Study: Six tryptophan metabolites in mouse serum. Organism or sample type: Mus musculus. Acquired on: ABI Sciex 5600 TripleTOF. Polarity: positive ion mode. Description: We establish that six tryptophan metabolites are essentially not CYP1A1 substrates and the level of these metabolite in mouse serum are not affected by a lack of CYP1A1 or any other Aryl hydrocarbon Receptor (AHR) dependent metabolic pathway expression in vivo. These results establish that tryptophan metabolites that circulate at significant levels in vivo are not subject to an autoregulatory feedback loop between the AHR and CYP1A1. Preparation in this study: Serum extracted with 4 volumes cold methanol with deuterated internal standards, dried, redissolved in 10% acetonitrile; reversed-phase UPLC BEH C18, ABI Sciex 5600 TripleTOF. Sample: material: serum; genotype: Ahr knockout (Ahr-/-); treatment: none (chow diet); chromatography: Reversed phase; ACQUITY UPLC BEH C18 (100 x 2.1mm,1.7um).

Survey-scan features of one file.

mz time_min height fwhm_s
479.2829 7.86 1.3e3 16
299.1469 7.90 4.0e3 13
267.1198 8.16 1.8e3 13
195.0985 8.16 1.5e3 8
237.1096 8.20 3.3e3 8
197.1164 8.20 1.6e3 16
614.8372 8.33 3.7e3 8
281.1355 8.38 2.5e3 10
139.1112 8.46 2.0e3 8
341.0927 8.59 3.2e3 23
225.1095 8.59 1.9e3 8
229.1438 8.63 3.1e5 10
269.1364 8.63 2.8e5 10
270.1396 8.63 1.8e5 10
546.2128 8.63 4.2e4 16
247.1542 8.63 3.9e4 13
537.2645 8.63 3.7e4 8
531.2474 8.63 1.8e4 13
171.1013 8.63 1.5e4 8
515.2816 8.63 1.4e4 13
549.2212 8.63 8.3e3 16
125.0954 8.63 5.5e3 8
291.1187 8.63 5.4e3 18
185.1171 8.63 3.2e3 8
211.1329 8.63 2.5e3 13
544.2176 8.63 2.4e3 18
553.2242 8.63 2.3e3 13
273.9025 8.63 2.0e3 16
327.1795 8.63 1.5e3 18
559.2462 8.68 5.7e3 18
568.1943 8.68 3.7e3 16
292.2134 8.68 3.2e3 16
301.0726 8.68 2.7e3 23
590.1771 8.68 2.2e3 13
493.2967 8.68 2.1e3 10
318.6533 8.68 1.8e3 13
273.1694 8.68 1.7e3 16
274.9965 8.68 1.4e3 16
300.0649 8.81 6.9e3 21
313.1625 8.81 3.5e3 18
303.0736 8.81 1.6e3 21
911.9783 9.02 3.0e3 13
608.3201 9.02 2.4e3 10
54.0085 9.07 6.9e3 124
341.1935 9.24 2.7e3 13
281.1362 9.28 1.7e3 16
481.2818 9.41 8.0e4 10
295.1522 9.41 2.5e3 10
480.2784 9.46 1.1e5 18
498.2888 9.46 5.1e4 16
538.2811 9.46 4.1e4 21
462.2676 9.46 1.2e4 26
560.2625 9.46 4.6e3 31
542.7555 9.46 4.2e3 13
569.2106 9.46 3.9e3 26
554.2467 9.46 2.8e3 26
800.4016 9.46 2.4e3 16
795.9263 9.46 1.7e3 13
811.3914 9.46 1.7e3 13
516.2994 9.50 5.2e4 16
533.3255 9.50 5.8e3 16
784.9372 9.50 2.5e3 13
296.6174 9.50 1.8e3 16
307.1266 9.50 1.7e3 18
369.1884 9.50 1.7e3 10
555.2484 9.50 1.6e3 18
822.8853 9.50 1.5e3 10
773.9454 9.50 1.4e3 13
283.1520 9.67 1.3e5 10
243.1591 9.67 3.9e4 10
261.1700 9.67 3.0e4 10
496.2731 9.67 1.8e4 21
565.2954 9.67 5.3e3 10
306.2275 9.67 4.4e3 10
314.0826 9.67 3.4e3 10
355.1080 9.67 2.3e3 8
829.3719 9.67 2.2e3 13
305.1328 9.67 1.8e3 23
827.3590 9.67 1.5e3 18
531.3091 9.76 1.5e3 21
327.1782 9.80 7.4e4 18
287.1858 9.80 3.3e4 16
514.2837 9.80 2.2e4 13
536.2657 9.80 7.5e3 23
552.2939 9.80 2.7e3 13
229.1432 9.80 1.7e3 18
358.1096 9.80 1.3e3 23
199.1329 9.84 1.5e4 13
239.1257 9.84 9.7e3 16
153.1274 9.84 4.1e3 16
478.2616 9.84 2.2e3 21
558.2475 9.84 2.1e3 26
312.0863 9.84 1.5e3 16
185.1167 9.97 4.1e3 10
213.1096 10.02 7.6e3 10
464.2821 10.02 3.2e3 13
972.1422 10.15 3.5e3 13
211.1322 10.15 2.4e3 10
972.0315 10.15 2.4e3 16
972.4768 10.15 2.4e3 8
